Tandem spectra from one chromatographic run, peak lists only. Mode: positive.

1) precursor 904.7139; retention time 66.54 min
# very strong [>70%]
183.955
# strong [30-70%]
845.765	886.979
# medium [10-30%]
629.671	763.795	844.687	846.784	869.066	887.821
# weak [<10%]
184.819	577.646	592.616	604.654	605.599	621.365	628.922	676.584	721.881	817.681	822.705	886.098	895.770

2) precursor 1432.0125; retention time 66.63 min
# very strong [>70%]
1414.318
# strong [30-70%]
857.511	906.814	1345.389	1355.257	1371.074	1372.062	1373.267	1413.234
# medium [10-30%]
551.558	604.552	605.809	746.491	818.809	819.801	849.521	856.712	904.889	1051.984	1291.065	1378.456	1415.456

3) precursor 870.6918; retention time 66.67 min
# very strong [>70%]
184.036
# medium [10-30%]
811.782	852.958
# weak [<10%]
185.104	522.469	546.262	547.536	587.603	588.509	606.630	613.727	614.701	685.720	729.728	757.746	769.804	810.926	812.888	825.016	827.698	852.044	853.994

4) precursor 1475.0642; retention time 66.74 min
# very strong [>70%]
871.549	872.556	900.558
# strong [30-70%]
853.591	854.650	881.638	882.647	899.719
# medium [10-30%]
603.716	604.782	873.576	874.584	875.626	897.683	898.711	1457.091
# weak [<10%]
575.648	576.726	602.870	876.618	880.680	886.673

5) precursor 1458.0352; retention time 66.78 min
# very strong [>70%]
602.518	604.617	879.633
# strong [30-70%]
577.662	601.678	603.740	605.665	851.697	857.023	857.679	878.598	880.658	881.636	882.579	897.612	1439.327	1440.300
# medium [10-30%]
576.658	578.690	606.363	852.532	1345.271

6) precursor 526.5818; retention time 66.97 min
# very strong [>70%]
526.583
# medium [10-30%]
268.300	269.304	296.331	297.335	507.569	508.573
# weak [<10%]
212.238	213.241	254.285	255.288	270.307	272.295	273.298	282.315	283.319	298.338	300.326	301.330	302.333	353.397

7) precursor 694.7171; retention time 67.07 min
# very strong [>70%]
636.862
# strong [30-70%]
676.769	677.718
# medium [10-30%]
631.648	659.735
# weak [<10%]
253.310	323.388	355.419	438.730	467.482	495.576	547.374	586.672	599.488	611.065	634.493	635.981	657.724	658.849	662.786	675.551	686.180

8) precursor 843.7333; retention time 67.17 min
# very strong [>70%]
184.029
# medium [10-30%]
825.881
# weak [<10%]
185.025	697.768	702.838	719.771	783.992	784.853	825.250	826.673

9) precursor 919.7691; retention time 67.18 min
# very strong [>70%]
184.073
# weak [<10%]
146.982	185.077	249.995	291.970	359.352	550.595	558.909	607.105	639.146	654.632	658.059	676.424	734.540	746.286	832.604	858.315

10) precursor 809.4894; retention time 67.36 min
# very strong [>70%]
435.515
# strong [30-70%]
417.507
# medium [10-30%]
340.039	792.569
# weak [<10%]
181.196	305.363	749.676	750.631	765.796	790.668	791.841

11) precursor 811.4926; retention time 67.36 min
# very strong [>70%]
435.486	437.526
# strong [30-70%]
418.480	751.659	752.668	793.963	794.655
# medium [10-30%]
340.081	342.045	627.733	767.781	768.771
# weak [<10%]
184.146	341.121	416.258	421.513	628.699	630.842	649.753	670.873	713.887	792.760

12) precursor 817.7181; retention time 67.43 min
# very strong [>70%]
183.965
# medium [10-30%]
676.731	799.820
# weak [<10%]
184.986	477.551	478.498	479.562	632.770	671.614	675.666	693.794	757.684	758.594	799.152	800.746

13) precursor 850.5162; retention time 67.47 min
# very strong [>70%]
184.073
# strong [30-70%]
146.982	791.593
# medium [10-30%]
645.619	667.600
# weak [<10%]
95.084	97.101	109.102	111.116	122.831	125.000	148.873	173.068	185.077	222.110	234.916	238.734	274.969	412.939	576.491	639.704	789.790

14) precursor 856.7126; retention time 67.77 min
# very strong [>70%]
183.992
# weak [<10%]
184.985	504.406	537.584	574.506	592.600	673.741	715.794	796.796	797.734	822.797	838.109	838.874	839.898

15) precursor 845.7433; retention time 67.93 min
# very strong [>70%]
184.013
# medium [10-30%]
704.820	827.877
# weak [<10%]
185.010	186.100	543.636	578.106	593.649	617.631	645.727	659.925	660.808	690.896	721.930	772.198	785.854	786.727	809.880	827.081

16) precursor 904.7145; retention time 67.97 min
# very strong [>70%]
845.742
# strong [30-70%]
183.974	844.784
# medium [10-30%]
581.715	603.661	605.739	629.679	886.948	887.786
# weak [<10%]
583.527	594.369	619.654	648.734	649.816	721.751	763.731	772.226	809.878	822.530	843.857	846.729	886.044

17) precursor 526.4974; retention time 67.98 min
# very strong [>70%]
526.498
# weak [<10%]
268.300	269.304	296.331	297.335	507.570

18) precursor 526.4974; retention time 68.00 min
# very strong [>70%]
507.786	508.703

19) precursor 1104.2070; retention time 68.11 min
# very strong [>70%]
552.666
# strong [30-70%]
553.638
# medium [10-30%]
554.634	1104.211
# weak [<10%]
534.819	1058.268	1076.953	1087.090	1088.299

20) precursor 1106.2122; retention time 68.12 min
# very strong [>70%]
553.612
# strong [30-70%]
552.609	554.615
# weak [<10%]
296.331	297.335	534.598	535.601	536.605	555.616

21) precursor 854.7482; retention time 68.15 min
# very strong [>70%]
579.604
# strong [30-70%]
553.496
# medium [10-30%]
183.982	581.556	837.777
# weak [<10%]
441.403	794.879	795.715	811.696	835.913	836.949

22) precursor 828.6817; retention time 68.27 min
# very strong [>70%]
183.956
# weak [<10%]
309.259	392.347	406.403	420.352	437.457	476.486	490.528	504.406	507.538	560.467	564.525	576.564	588.458	629.628	687.718	768.608	769.637	770.797	809.926	810.805	811.727

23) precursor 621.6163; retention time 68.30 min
# very strong [>70%]
365.409	603.658
# strong [30-70%]
297.265	309.258	604.604
# medium [10-30%]
141.142	155.154	169.147	183.142	211.105	225.118	239.193	253.291	281.261	509.285	561.303	565.366	579.657	585.698	586.668	593.737	602.836

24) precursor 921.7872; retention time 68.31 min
# very strong [>70%]
552.608
# medium [10-30%]
184.073	296.331
# weak [<10%]
95.085	105.989	125.001	137.918	146.982	149.834	212.925	221.084	240.780	300.321	309.976	325.655	370.404	387.265	534.598	600.032	619.378	639.138	806.389

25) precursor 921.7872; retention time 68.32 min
# very strong [>70%]
552.668
# weak [<10%]
370.414	551.661	593.617	618.612	639.276	640.880	647.644	648.674	665.328	693.649	694.859	738.747	809.768	836.726	839.900	861.765	862.796	863.865	903.299	903.921	904.915

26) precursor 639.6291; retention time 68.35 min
# very strong [>70%]
201.095	621.730
# strong [30-70%]
173.185	622.791
# medium [10-30%]
203.121	243.191	579.511	581.550	583.454	604.754
# weak [<10%]
145.074	155.081	158.054	202.125	263.235	349.352	544.839	561.651	582.508	593.711	609.290	619.679

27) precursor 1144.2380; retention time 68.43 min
# very strong [>70%]
592.725	593.709	1127.097
# strong [30-70%]
532.501	552.625	553.806	876.670	1144.228
# medium [10-30%]
388.060	449.075	510.483	557.595	584.682	586.883	783.028	807.856	893.772	1060.723	1085.248	1087.093	1109.007	1128.064

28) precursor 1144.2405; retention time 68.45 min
# very strong [>70%]
592.770
# strong [30-70%]
552.737	1126.134
# medium [10-30%]
414.680	1070.352
# weak [<10%]
388.093	517.506	532.580	561.500	563.609	583.346	627.813	720.926	766.832	875.806	915.994	962.840	969.971	1007.486	1083.043	1084.151	1098.328

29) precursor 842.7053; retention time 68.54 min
# very strong [>70%]
183.987	826.852
# strong [30-70%]
598.622	825.893
# medium [10-30%]
495.550	496.540	522.620	570.585	597.724	626.722	719.870
# weak [<10%]
281.181	313.306	314.313	392.412	393.433	521.563	572.636	625.671	697.855	783.775	808.937

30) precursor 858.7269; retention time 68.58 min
# very strong [>70%]
183.954	717.734
# medium [10-30%]
184.989	841.053
# weak [<10%]
185.994	593.741	594.683	602.255	604.564	631.773	659.861	673.623	675.764	689.921	773.805	798.831	799.883	800.800	815.762	823.930	840.044	841.873

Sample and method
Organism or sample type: Homo sapiens
Instrument: LTQ Orbitrap Velos
Preparation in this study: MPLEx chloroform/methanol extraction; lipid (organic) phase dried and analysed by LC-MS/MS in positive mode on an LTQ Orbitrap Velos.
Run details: time: 12 hours; method: lipidomics, positive mode; treatment: MERS-CoV delta4b mutant infection; material: Calu-3 2B4 cells
Title: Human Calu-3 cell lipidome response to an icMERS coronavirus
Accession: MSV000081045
